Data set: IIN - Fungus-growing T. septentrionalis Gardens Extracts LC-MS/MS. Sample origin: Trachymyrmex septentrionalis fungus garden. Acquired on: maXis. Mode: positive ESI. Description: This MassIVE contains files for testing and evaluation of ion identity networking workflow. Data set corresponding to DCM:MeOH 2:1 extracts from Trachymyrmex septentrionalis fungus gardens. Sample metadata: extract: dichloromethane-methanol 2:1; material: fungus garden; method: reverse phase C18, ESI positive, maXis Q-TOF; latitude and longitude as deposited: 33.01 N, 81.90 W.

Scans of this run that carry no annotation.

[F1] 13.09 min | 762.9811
strong (>30%): 602.0352 677.9631 678.9624 695.9777 721.9576
medium (5-30%): 140.0584 310.9368 311.9430 364.8348 368.0687 395.9910 435.9542 439.9896 459.1619 520.0042 535.6852 540.0101 542.8054 588.7026 591.9268 603.9602 622.0284 627.9746 675.9609 678.0538 693.9573 694.0286 722.9540

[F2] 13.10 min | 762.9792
strong (>30%): 677.9599 695.9748 721.9523
medium (5-30%): 281.0608 439.9863 444.8921 477.9954 487.9283 520.0141 540.0000 564.0106 567.1937 580.0195 601.9719 602.0240 602.0601 622.0334 644.0256 657.9883 675.9520 678.9779 679.9435 693.9826 696.9191 721.8162 722.9329 738.9670 739.9523

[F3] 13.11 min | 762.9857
strong (>30%): 540.0179 602.0198 677.9533 695.9747 721.9557 722.9734 739.9670
medium (5-30%): 142.9398 167.9391 173.9915 327.9578 333.9461 339.8809 456.0006 456.7452 472.7263 477.9947 478.9717 573.5191 593.9206 622.0302 678.9831 679.0247 693.9657 694.9625 696.9955 719.4332 723.9332

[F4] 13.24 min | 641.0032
strong (>30%): 210.9708 326.8482 469.0662 488.7679 582.0125 602.0161
medium (5-30%): 286.9570 301.2442 370.9014 373.9536 430.8206 478.1229 480.8008 517.9908 561.9918 572.7217 607.8810 623.0486

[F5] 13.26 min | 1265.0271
strong (>30%): 644.0117
medium (5-30%): 270.9152 370.8777 478.7646 578.6591 643.9203 645.0065 771.9649 1011.9808 1136.6204 1155.3879 1217.0548
weak (<5%): 806.5963 820.0931 1109.6038

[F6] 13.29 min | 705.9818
strong (>30%): 602.0176 644.0096 705.9824
medium (5-30%): 236.8330 290.2153 325.2080 379.8867 385.8876 418.7516 489.7382 519.0070 553.8033 571.9362 582.0245 583.0363 602.5353 619.9843 622.0173 644.9973 657.9952 686.0162
weak (<5%): 603.0662

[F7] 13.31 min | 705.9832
strong (>30%): 602.0328 644.0092 705.9891
medium (5-30%): 208.0468 359.1873 415.9817 416.9545 434.8870 507.8463 518.0177 540.0062 540.1077 563.8304 582.0070 596.6781 599.0115 600.7645 603.0218 618.7232 622.0193 627.7794 645.0130 659.9872 685.9827 690.0450

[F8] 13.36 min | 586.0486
strong (>30%): 558.0157
medium (5-30%): 187.9390 237.8658 251.1269 254.8333 269.9467 285.8117 285.9598 290.9269 293.9390 331.9689 359.1018 386.9821 393.9859 413.9726 414.9644 450.6857 455.9872 475.9841 477.0076 586.0444

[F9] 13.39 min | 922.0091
strong (>30%): 922.0089
medium (5-30%): 238.9780 284.9176 301.1325 532.1884 622.0283 623.0412 644.0070 678.0248 752.5984 758.3878 783.9265 787.8954 816.7996 913.5974
weak (<5%): 602.0013

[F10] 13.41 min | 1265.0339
strong (>30%): 644.0074
medium (5-30%): 222.0824 272.2757 491.2123 593.7245 606.7621 607.7435 611.9330 629.2489 644.0881 645.0067 737.9347 920.6022 961.8960 1054.7478 1088.4613 1162.0376 1179.4603 1207.6436
weak (<5%): 239.2387 1118.0422 1145.4838

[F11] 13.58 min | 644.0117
strong (>30%): 644.0085
medium (5-30%): 299.9155 316.7833 364.8395 434.9395 435.9809 456.0170 466.9994 478.6919 496.1429 542.0022 600.0760 602.0254 619.9790 624.0261 639.9800
weak (<5%): 352.9463 540.0032 602.1766

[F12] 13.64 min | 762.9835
strong (>30%): 677.9661 695.9765 721.9443
medium (5-30%): 140.0730 227.9558 349.9685 353.9572 378.8808 425.9860 436.0095 477.9712 498.0383 540.0054 555.9399 589.9278 602.0260 602.1086 603.0089 609.9456 622.0284 648.1808 679.0210 688.8727 719.9678 723.9691 727.8614 739.9620 740.9769

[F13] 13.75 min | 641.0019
strong (>30%): 540.0196 601.9337 602.0231
medium (5-30%): 404.7108 453.2313 505.8035 515.5576 538.0038 542.0005 582.0096 583.2108 606.1293 623.9629 632.0020 638.0937

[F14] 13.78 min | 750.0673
strong (>30%): 129.0495 602.0206 705.9795
medium (5-30%): 167.0638 263.1787 268.9341 305.8994 393.9807 473.0110 515.0123 540.0080 547.9153 560.8016 571.0410 581.9986 582.0356 613.9680 622.0405 632.9412 637.9567 638.9805 644.0545 659.9781 670.9863 705.8565 711.9315 713.9416 734.9672

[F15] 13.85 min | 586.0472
strong (>30%): 558.0132 586.0497
medium (5-30%): 243.9401 311.8618 320.0893 324.8854 394.9708 413.9806 414.4088 442.8697 455.9872 475.9915 544.0462 559.0057

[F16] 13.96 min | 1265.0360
strong (>30%): 644.0109
medium (5-30%): 157.0918 208.0898 530.7263 544.6877 591.7018 600.7671 601.0635 622.0533 644.3991 645.0237 661.9578 713.9492 843.6682 916.6906 1062.5892 1123.6030 1129.9775 1132.8154
weak (<5%): 550.8331 644.9210 1099.6400 1155.8982

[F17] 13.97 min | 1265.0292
strong (>30%): 644.0125 645.0125
medium (5-30%): 158.9538 176.0676 464.8686 534.9196 577.1212 608.0976 622.0745 644.1055 644.9649 645.2961 863.6017 1110.0807
weak (<5%): 1015.5809 1160.6946
